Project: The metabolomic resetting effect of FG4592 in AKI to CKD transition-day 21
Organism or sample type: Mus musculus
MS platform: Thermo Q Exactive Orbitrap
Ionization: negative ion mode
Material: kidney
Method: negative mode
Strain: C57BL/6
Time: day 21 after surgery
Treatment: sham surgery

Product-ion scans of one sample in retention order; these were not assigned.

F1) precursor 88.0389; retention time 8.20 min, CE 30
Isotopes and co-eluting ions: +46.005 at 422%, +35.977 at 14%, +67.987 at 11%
88.039=100
59.012=17
71.012=13
72.991=1

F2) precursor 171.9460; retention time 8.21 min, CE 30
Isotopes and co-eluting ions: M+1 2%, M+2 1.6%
115.919=100
171.946=85
99.924=44
154.946=31
130.086=20
111.080=10
127.075=9
116.919=7
74.023=7
127.111=7
144.045=4
59.012=3

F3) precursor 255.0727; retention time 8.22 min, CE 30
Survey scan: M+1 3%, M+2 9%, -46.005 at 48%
237.870=100
219.846=100
74.023=20
208.074=15
125.916=14

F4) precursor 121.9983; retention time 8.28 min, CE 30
94.028=100
95.012=13
61.987=7

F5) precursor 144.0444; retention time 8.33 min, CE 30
99.924=100
144.044=24
100.924=11
115.919=4
100.075=3

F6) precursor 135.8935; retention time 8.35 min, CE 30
92.024=100
135.893=60
93.033=40
93.044=12
99.924=12
109.003=10
93.027=10
108.044=10
92.049=9
80.964=5

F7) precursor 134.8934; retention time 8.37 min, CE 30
134.893=100
92.024=33
99.924=2
107.035=2

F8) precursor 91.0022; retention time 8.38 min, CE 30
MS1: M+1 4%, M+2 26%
90.026=100
90.932=97
91.028=25
90.170=11

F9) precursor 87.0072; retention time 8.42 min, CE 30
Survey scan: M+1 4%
87.007=100
59.012=10
59.984=3

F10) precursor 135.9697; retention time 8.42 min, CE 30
93.033=100
135.970=95
92.024=91
93.044=36
109.003=23
92.049=13
108.044=13
99.924=9
80.963=8
65.013=5

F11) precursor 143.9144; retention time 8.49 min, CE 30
99.924=100
143.915=18
100.925=8
100.075=4

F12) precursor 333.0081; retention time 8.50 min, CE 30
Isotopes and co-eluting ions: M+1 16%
253.051=100
154.946=46
254.054=8
172.957=8
287.045=6

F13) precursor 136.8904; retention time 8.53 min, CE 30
136.891=100
93.033=59
93.044=21
109.003=15
94.028=3
108.044=3
92.049=3
99.924=2
65.997=2

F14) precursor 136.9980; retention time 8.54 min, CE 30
93.033=100
93.044=41
109.003=28
94.028=9
108.044=5
99.924=4

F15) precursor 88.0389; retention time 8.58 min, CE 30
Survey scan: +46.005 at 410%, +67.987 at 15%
88.039=100
59.012=15
71.012=15
60.991=1
51.079=1

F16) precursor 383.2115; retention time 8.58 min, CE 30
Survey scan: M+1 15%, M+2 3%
383.212=100
94.979=2
190.217=1
82.952=1

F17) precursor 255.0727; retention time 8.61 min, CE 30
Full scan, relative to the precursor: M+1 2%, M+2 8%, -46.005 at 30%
219.846=100
74.023=90
237.870=70
144.881=17

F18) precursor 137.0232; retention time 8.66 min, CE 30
93.033=100
137.023=41
93.044=34
109.003=22
94.028=9
92.049=5
99.924=5
94.036=4

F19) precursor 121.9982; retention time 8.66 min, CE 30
94.028=100
95.012=12
61.987=9
65.997=5
66.033=5

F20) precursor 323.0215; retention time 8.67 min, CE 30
125.184=100
177.370=95
183.766=90
61.986=89
165.051=88
228.431=86
96.567=82
87.140=82
148.715=82
173.219=81
167.552=80
73.714=79
60.833=78
122.219=76
133.631=75
69.763=73
51.164=73
140.680=73
67.687=72

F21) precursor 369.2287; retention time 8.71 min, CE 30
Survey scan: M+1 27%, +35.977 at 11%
369.231=100
207.102=37
163.112=26
245.192=25
83.048=12
205.159=12
351.219=7
220.913=6
147.876=6
87.090=5
92.013=5
68.944=5
53.059=5

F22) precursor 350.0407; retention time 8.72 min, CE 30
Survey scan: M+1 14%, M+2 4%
61.987=100
124.006=4

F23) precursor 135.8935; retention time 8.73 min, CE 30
92.024=100
135.894=78
93.033=37
92.049=13
99.924=12
109.003=12
93.044=11
80.963=7
108.044=7
93.027=6
65.013=6

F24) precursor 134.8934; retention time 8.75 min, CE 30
134.893=100
92.024=27
107.035=2
99.925=2

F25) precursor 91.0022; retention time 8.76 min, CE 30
90.932=100
90.027=69
91.027=50
90.262=12

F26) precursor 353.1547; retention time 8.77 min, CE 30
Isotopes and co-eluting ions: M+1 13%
266.123=100
120.011=61
232.134=47
61.987=43
148.948=12
112.069=10
74.033=9
97.025=9

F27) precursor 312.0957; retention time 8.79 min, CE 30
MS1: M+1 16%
134.046=100
92.675=3
200.314=3
184.882=3

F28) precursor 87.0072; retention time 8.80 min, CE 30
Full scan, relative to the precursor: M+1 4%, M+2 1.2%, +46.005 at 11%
87.007=100
59.012=11
59.984=3
69.012=2
63.991=2

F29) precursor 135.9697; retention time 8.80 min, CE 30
135.970=100
93.033=97
92.024=97
93.044=40
109.003=25
92.049=17
99.924=14
108.044=10
80.963=9
65.013=6

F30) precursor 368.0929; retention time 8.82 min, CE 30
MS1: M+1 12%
61.987=100

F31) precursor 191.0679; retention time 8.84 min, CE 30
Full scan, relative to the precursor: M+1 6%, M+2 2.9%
176.011=100
68.024=82
191.069=55
102.948=10
122.035=10
108.019=9
177.014=5
94.039=5

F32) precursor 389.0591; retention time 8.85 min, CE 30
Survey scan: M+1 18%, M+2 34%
82.953=100

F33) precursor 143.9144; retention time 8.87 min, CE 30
99.924=100
143.915=17
100.925=8
100.075=5
115.919=4

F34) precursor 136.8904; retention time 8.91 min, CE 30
136.891=100
93.033=50
93.044=19
109.003=13
94.028=3
92.049=3
108.044=2
65.997=2
99.924=2

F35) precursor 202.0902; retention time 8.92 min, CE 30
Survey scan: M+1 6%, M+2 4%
116.927=100
74.023=33
115.019=13
83.012=11
115.919=10
151.821=10

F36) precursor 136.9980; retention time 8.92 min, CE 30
93.033=100
93.044=37
109.003=27
94.028=9
99.924=6
92.049=4
94.036=4
65.997=3
108.044=3

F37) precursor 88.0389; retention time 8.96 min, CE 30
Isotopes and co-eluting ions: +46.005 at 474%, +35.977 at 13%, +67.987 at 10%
88.039=100
59.012=13
71.012=11
63.950=1

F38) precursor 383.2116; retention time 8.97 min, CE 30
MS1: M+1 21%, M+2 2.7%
383.212=100
94.979=4
183.220=1
268.756=1
171.973=1
188.805=1

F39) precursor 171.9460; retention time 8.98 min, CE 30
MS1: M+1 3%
171.946=100
115.919=88
154.946=50
99.924=48
130.086=35
74.023=10
111.080=9
127.075=8
127.112=8
116.920=4
128.071=4
144.044=3
127.956=3
100.925=3
93.033=3
85.028=3

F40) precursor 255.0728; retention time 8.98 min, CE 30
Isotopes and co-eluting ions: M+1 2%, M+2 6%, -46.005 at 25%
237.870=100
92.869=30
76.986=25
107.844=22
